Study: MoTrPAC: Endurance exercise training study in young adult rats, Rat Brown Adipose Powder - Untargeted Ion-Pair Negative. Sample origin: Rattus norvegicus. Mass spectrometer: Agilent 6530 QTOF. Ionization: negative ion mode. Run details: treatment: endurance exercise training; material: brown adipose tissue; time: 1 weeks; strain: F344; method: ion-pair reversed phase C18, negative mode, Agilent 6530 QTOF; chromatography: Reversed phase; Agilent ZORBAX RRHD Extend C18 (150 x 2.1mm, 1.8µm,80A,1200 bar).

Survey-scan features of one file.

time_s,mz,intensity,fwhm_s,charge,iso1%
816,630.026,2.7e3,12,-,-
816,770.051,2.6e3,42,-,-
816,768.053,2.6e3,29,-,-
816,782.051,2.6e3,30,-,-
816,834.054,2.5e3,37,-,-
816,808.054,2.3e3,42,-,-
816,802.057,2.3e3,44,-,-
816,449.001,2.2e3,10,-,-
816,873.055,2.1e3,17,-,-
817,725.037,4.6e3,41,1,66
817,765.039,4.2e3,17,-,-
817,575.016,3.2e3,23,1,44
817,591.013,3.1e3,18,-,-
817,656.038,2.8e3,13,-,-
817,660.039,2.7e3,54,-,-
817,688.045,2.7e3,30,-,-
817,666.031,2.6e3,18,-,-
817,786.053,2.5e3,32,-,-
817,873.066,2.5e3,18,1,61
817,854.053,2.1e3,37,-,-
817,872.040,2.1e3,13,-,-
817,497.010,2.0e3,10,-,-
818,637.024,4.6e3,12,-,-
818,667.032,4.3e3,42,-,-
818,589.017,3.4e3,17,-,-
818,728.041,3.2e3,35,-,-
818,756.052,3.1e3,17,-,-
818,742.045,3.0e3,41,-,-
818,648.028,3.0e3,16,-,-
818,722.042,2.9e3,32,-,-
818,766.057,2.9e3,13,-,-
818,714.039,2.9e3,26,-,-
818,658.045,2.8e3,18,-,-
818,738.043,2.8e3,27,-,-
818,718.042,2.7e3,41,-,-
818,557.008,2.5e3,16,-,-
818,636.032,2.5e3,51,-,-
818,752.039,2.2e3,9,-,-
818,810.046,2.2e3,21,-,-
818,700.027,2.1e3,13,-,-
819,445.199,5.6e3,5,-,-
819,696.041,3.0e3,19,3,65
819,670.032,2.9e3,27,-,-
819,525.009,2.7e3,27,-,-
819,698.041,2.7e3,20,-,-
819,839.050,2.6e3,12,-,-
819,744.044,2.6e3,38,-,-
819,674.046,2.6e3,12,-,-
819,680.032,2.6e3,13,-,-
819,700.040,2.5e3,16,-,-
819,800.054,2.2e3,36,-,-
820,661.026,4.2e3,14,-,-
820,473.268,3.7e3,4,-,-
820,621.020,3.4e3,19,-,-
820,680.042,2.5e3,18,-,-
820,772.054,2.4e3,38,-,-
820,501.007,2.0e3,17,-,-
821,362.158,7.5e3,5,-,-
821,359.185,4.6e3,4,-,-
821,430.292,3.5e3,6,-,-
821,750.051,3.1e3,47,-,-
821,682.034,3.0e3,34,-,-
821,541.002,2.9e3,18,-,-
821,676.040,2.9e3,35,-,-
821,764.046,2.9e3,34,-,-
821,720.043,2.8e3,28,-,-
821,634.025,2.8e3,19,-,-
821,688.035,2.7e3,4,-,-
822,996.741,9.8e3,53,-,-
822,765.048,4.1e3,13,-,-
822,754.050,2.7e3,35,-,-
822,790.054,2.7e3,24,-,-
822,736.046,2.6e3,22,-,-
822,628.032,2.6e3,15,-,-
822,806.052,2.5e3,38,-,-
822,794.053,2.5e3,34,-,-
822,459.093,2.1e3,4,-,-
822,810.058,2.0e3,21,-,-
823,1081.718,9.1e3,44,-,-
823,740.044,3.0e3,45,-,-
823,774.051,2.8e3,34,-,-
823,724.046,2.7e3,15,-,-
823,812.043,2.5e3,10,-,-
823,754.056,2.4e3,22,-,-
823,644.029,2.1e3,10,-,-
823,820.055,2.1e3,38,-,-
823,670.040,2.0e3,11,-,-
824,752.050,3.3e3,46,-,-
824,667.023,3.2e3,16,-,-
824,746.040,2.9e3,25,-,-
824,583.010,2.8e3,16,-,-
824,800.063,2.2e3,15,-,-
824,814.059,2.1e3,18,-,-
825,840.056,2.3e3,53,-,-
825,827.048,2.1e3,5,-,-
826,537.343,1.0e4,5,1,34
826,473.220,6.4e3,6,-,-
826,63.994,4.1e3,7,-,-
826,657.027,3.5e3,14,-,-
826,758.047,3.1e3,49,-,-
826,551.007,3.0e3,10,-,-
826,625.020,2.9e3,14,-,-
826,762.045,2.8e3,17,-,-
826,734.056,2.7e3,19,-,-
826,735.037,2.6e3,15,-,-
827,838.542,8.2e3,5,1,62
827,525.343,6.3e3,5,-,-
827,796.496,5.1e3,5,1,40
827,515.315,5.1e3,5,1,41
827,141.017,4.5e3,7,-,-
827,782.481,4.4e3,5,-,-
827,280.159,3.9e3,11,-,-
827,621.362,3.7e3,4,-,-
827,798.053,2.6e3,46,-,-
827,445.302,2.4e3,4,-,-
827,760.039,2.3e3,12,-,-
827,720.049,2.2e3,9,-,-
827,662.027,2.1e3,19,-,-
827,918.225,2.1e3,11,-,-
828,683.025,4.2e3,12,-,-
828,643.020,2.9e3,15,-,-
829,323.187,4.8e3,4,-,-
829,842.060,2.3e3,27,-,-
829,822.058,2.2e3,28,-,-
830,868.064,4.7e3,61,-,-
830,964.269,4.3e3,7,1,33
830,703.028,2.4e3,8,1,71
830,826.041,2.4e3,18,-,-
830,704.053,2.0e3,9,-,-
832,496.306,6.2e3,6,1,35
832,988.268,4.3e3,6,-,-
832,1010.249,2.1e3,4,-,-
834,492.260,2.9e3,4,-,-
834,677.023,2.1e3,10,-,-
835,391.290,2.2e3,30,-,-
836,475.286,3.3e3,4,-,-
836,426.261,2.8e3,7,-,-
837,499.286,9.7e3,5,1,35
837,1122.999,3.6e3,48,-,-
838,62.987,2.1e3,54,-,-
838,474.222,2.1e3,18,-,-
839,411.250,1.0e4,5,1,21
839,498.291,5.0e3,6,-,-
840,1166.695,8.2e3,15,-,-
840,920.242,2.9e3,7,-,-
840,1189.061,2.3e3,16,1,58
841,1038.019,4.4e3,48,1,62
841,401.338,3.5e3,4,-,-
841,484.277,3.2e3,20,-,-
841,472.261,2.7e3,12,-,-
841,467.287,2.5e3,15,-,-
841,494.293,2.5e3,7,-,-
841,1079.052,2.0e3,14,-,-
842,231.944,6.6e3,90,-,-
842,536.282,3.1e3,5,-,-
842,1103.051,2.6e3,11,-,-
842,1125.060,2.4e3,11,-,-
842,1193.067,2.3e3,6,1,70
842,1115.058,2.3e3,10,-,-
842,1129.053,2.3e3,11,-,-
842,1187.061,2.2e3,13,-,-
842,1167.059,2.2e3,15,-,-
842,1069.051,2.1e3,15,-,-
842,1085.059,2.0e3,9,-,-
843,471.263,6.0e3,19,-,-
843,1123.017,4.0e3,10,-,-
843,1157.056,2.9e3,13,-,-
843,1131.053,2.8e3,11,1,62
843,1073.051,2.7e3,13,-,-
843,1119.053,2.5e3,9,-,-
843,1099.052,2.5e3,10,-,-
843,1175.069,2.5e3,7,-,-
843,1173.055,2.4e3,13,-,-
843,1089.048,2.4e3,15,-,-
843,1135.059,2.2e3,16,-,-
843,1093.058,2.1e3,14,-,-
843,1071.048,2.0e3,10,1,79
845,1021.049,2.0e3,12,1,74
846,979.982,1.0e4,34,-,-
846,471.247,6.6e3,8,-,-
846,983.970,5.8e3,42,-,-
846,1101.013,2.7e3,8,-,-
846,1023.008,2.2e3,7,-,-
847,868.032,3.6e3,12,-,-
847,1057.008,3.0e3,8,-,-
847,472.243,3.0e3,15,-,-
847,1063.010,2.9e3,11,-,-
847,987.005,2.6e3,11,-,-
847,1119.014,2.5e3,8,-,-
847,1081.000,2.4e3,6,-,-
847,1065.012,2.4e3,5,-,-
847,1118.027,2.1e3,8,-,-
847,1029.015,2.1e3,8,-,-
847,468.271,2.0e3,11,-,-
848,512.267,6.9e3,5,-,-
848,534.244,4.6e3,5,-,-
848,1165.015,3.1e3,12,-,-
848,1157.015,3.0e3,8,-,-
848,100.930,3.0e3,10,-,-
848,1051.005,2.9e3,8,-,-
848,1127.015,2.6e3,8,-,-
848,1061.007,2.6e3,9,-,-
848,467.270,2.6e3,8,-,-
848,1109.013,2.5e3,8,-,-
848,1044.065,2.4e3,10,-,-
848,1035.005,2.4e3,14,-,-
848,1153.016,2.4e3,8,-,-
848,1073.006,2.4e3,7,-,-
848,704.194,2.3e3,6,-,-
848,789.165,2.1e3,5,-,-
849,316.909,6.4e3,33,-,-
849,1161.014,3.4e3,12,-,-
849,1117.006,3.4e3,16,-,-
849,1053.014,3.2e3,8,-,-
849,1133.010,3.0e3,11,-,-
849,449.316,2.9e3,5,-,-
849,1079.008,2.7e3,6,-,-
849,1188.033,2.6e3,6,-,-
849,1067.009,2.6e3,11,-,-
849,1009.005,2.4e3,8,-,-
849,1024.995,2.3e3,36,-,-
849,994.020,2.2e3,8,-,-
849,1190.027,2.1e3,8,-,-
849,1013.004,2.1e3,8,-,-
849,1184.031,2.0e3,6,-,-
850,1149.011,3.1e3,15,1,85
850,1092.993,3.1e3,18,-,-
850,1069.008,3.1e3,12,1,64
851,868.023,3.9e3,19,-,-
851,1195.004,3.5e3,30,-,-
851,1125.009,3.4e3,8,-,-
851,467.265,3.0e3,12,-,-
851,1014.991,2.4e3,21,-,-
851,954.995,2.2e3,30,-,-
851,1000.998,2.1e3,33,-,-
851,938.991,2.1e3,33,-,-
852,1122.977,4.9e3,19,-,-
852,1016.260,3.7e3,8,-,-
852,1197.021,3.2e3,12,-,-
852,1103.008,3.1e3,15,-,-
852,1039.000,3.1e3,13,-,-
852,1183.007,3.0e3,33,-,-
852,1097.011,2.8e3,13,-,-
852,1087.012,2.7e3,11,1,80
852,910.973,2.4e3,32,-,-
852,1172.028,2.2e3,12,-,-
852,942.990,2.1e3,29,-,-
853,283.124,4.1e3,7,-,-
853,1191.000,3.3e3,27,-,-
853,1187.000,3.2e3,25,-,-
853,1106.998,3.0e3,29,-,-
853,1082.994,2.8e3,26,-,-
853,1056.990,2.8e3,12,-,-
853,1030.995,2.5e3,6,-,-
853,1002.997,2.2e3,12,-,-
853,1020.993,2.2e3,27,-,-
854,564.268,1.0e4,5,-,-
854,996.694,1.0e4,14,-,-
854,1152.999,3.3e3,25,-,-
854,1144.997,3.0e3,24,-,-
854,553.276,2.9e3,4,-,-
854,1026.992,2.9e3,27,-,-
854,1052.994,2.8e3,25,-,-
854,1086.990,2.6e3,19,-,-
854,1050.987,2.3e3,28,-,-
854,926.980,2.1e3,10,-,-
854,1012.989,2.1e3,30,-,-
854,992.991,2.1e3,37,-,-
855,1081.680,9.9e3,12,-,-
855,952.997,4.8e3,16,-,-
855,980.992,3.6e3,15,-,-
855,1159.006,3.4e3,33,-,-
855,1084.998,3.1e3,23,-,-
855,1170.999,3.0e3,28,-,-
855,1058.993,2.9e3,24,-,-
855,1193.017,2.9e3,12,1,84
855,1101.000,2.9e3,27,-,-
855,1099.003,2.9e3,33,-,-
855,1080.989,2.9e3,25,-,-
855,1088.998,2.8e3,32,-,-
855,1177.013,2.8e3,12,-,-
855,1118.996,2.7e3,26,-,-
855,988.992,2.6e3,19,-,-
855,1033.001,2.5e3,16,-,-
855,402.282,2.4e3,36,-,-
855,970.003,2.3e3,11,-,-
855,1016.994,2.3e3,31,-,-
855,996.995,2.2e3,36,-,-
855,468.264,2.1e3,25,-,-
855,976.999,2.1e3,12,-,-
855,415.337,2.1e3,11,-,-
855,1022.016,2.1e3,12,-,-
856,1140.999,3.5e3,24,-,-
856,1121.003,3.2e3,25,-,-
856,1156.011,3.1e3,33,-,-
856,1118.007,3.1e3,31,-,-
856,1078.996,3.0e3,22,-,-
856,1146.995,2.9e3,28,-,-
856,1135.010,2.8e3,15,-,-
856,1173.001,2.8e3,30,-,-
856,978.005,2.7e3,15,-,-
856,1060.995,2.6e3,22,-,-
856,1062.989,2.6e3,24,-,-
856,994.002,2.4e3,15,1,92
857,1037.981,4.9e3,13,1,68
857,980.982,4.1e3,25,-,-
857,1132.996,3.2e3,16,-,-
857,1181.003,3.2e3,25,-,-
857,1090.996,3.1e3,26,1,97
857,1150.995,3.1e3,28,-,-
857,1094.999,2.7e3,30,-,-
857,1028.990,2.6e3,26,-,-
857,1018.996,2.3e3,34,-,-
857,933.994,2.2e3,27,-,-
858,434.269,5.1e3,6,-,-
858,992.257,4.6e3,7,1,55
858,1124.995,3.4e3,26,-,-
858,1131.002,3.4e3,27,-,-
858,1189.002,3.3e3,27,-,-
858,1164.999,3.2e3,25,1,95
858,1196.018,3.1e3,29,-,-
858,1126.999,3.1e3,23,1,87
858,1104.998,3.0e3,25,-,-
858,1040.011,2.9e3,15,-,-
858,1138.998,2.8e3,25,-,-
858,1040.992,2.8e3,22,-,-
858,1184.012,2.7e3,22,-,-
858,1112.997,2.7e3,23,-,-
858,1006.009,2.7e3,14,-,-
858,1016.011,2.6e3,16,-,-
858,1076.996,2.5e3,25,-,-
858,968.003,2.3e3,13,1,85
858,1006.994,2.2e3,21,-,-
858,919.993,2.1e3,33,-,-
859,572.290,5.5e3,32,-,-
859,484.256,4.2e3,26,-,-
859,1112.020,3.4e3,17,-,-
859,1192.999,3.4e3,25,1,101
859,1116.995,3.3e3,22,-,-
859,1108.995,3.0e3,26,1,103
859,1143.006,3.0e3,34,-,-
859,1198.013,2.9e3,37,-,-
859,1096.996,2.9e3,28,1,109
859,1056.015,2.7e3,16,-,-
859,1020.010,2.5e3,19,-,-
859,984.984,2.5e3,32,-,-
859,966.992,2.3e3,22,-,-
859,1036.986,2.3e3,7,-,-
859,976.977,2.2e3,4,-,-
860,231.934,6.6e3,28,-,-
860,1175.001,3.4e3,22,1,91
860,1063.999,3.2e3,32,1,89
860,1100.011,3.1e3,36,-,-
860,1136.998,3.1e3,27,-,-
860,1046.005,3.1e3,42,-,-
860,1088.987,3.0e3,19,1,104
860,977.993,2.9e3,10,-,-
860,1134.011,2.8e3,35,-,-
860,1046.993,2.8e3,25,-,-
860,1134.998,2.8e3,25,-,-
860,1034.992,2.7e3,24,-,-
860,997.999,2.7e3,27,1,71
860,954.005,2.6e3,33,-,-
860,981.992,2.6e3,29,-,-
860,1162.021,2.6e3,18,-,-
860,1048.997,2.4e3,27,-,-
860,975.999,2.4e3,38,-,-
860,960.000,2.2e3,34,-,-
860,961.997,2.1e3,28,-,-
861,266.201,5.1e3,5,-,-
861,544.256,3.6e3,16,1,52
861,494.309,3.2e3,8,-,-
861,1128.991,3.1e3,19,-,-
861,1074.009,3.1e3,35,-,-
861,1007.999,3.1e3,23,-,-
861,1104.006,3.1e3,33,-,-
861,1154.999,3.1e3,24,-,-
861,1124.002,3.1e3,8,-,-
861,1030.001,3.1e3,25,-,-
861,1120.015,3.0e3,28,-,-
861,1088.005,3.0e3,30,-,-
861,1094.005,3.0e3,23,-,-
861,1148.999,3.0e3,24,1,110
861,1010.000,2.9e3,35,1,95
861,1188.011,2.9e3,35,-,-
861,1082.005,2.8e3,36,-,-
861,1027.999,2.7e3,27,-,-
861,1042.994,2.7e3,26,-,-
861,992.002,2.5e3,25,-,-
861,1005.996,2.5e3,21,-,-
861,527.295,2.4e3,5,-,-
861,974.990,2.1e3,32,-,-
861,927.993,2.1e3,25,-,-
862,744.924,5.0e3,4,-,-
862,132.920,4.9e3,50,-,-
862,972.233,3.8e3,7,1,43
862,1179.001,3.3e3,26,-,-
862,494.315,3.2e3,31,-,-
862,1154.013,3.1e3,40,-,-
862,1094.017,3.1e3,36,-,-
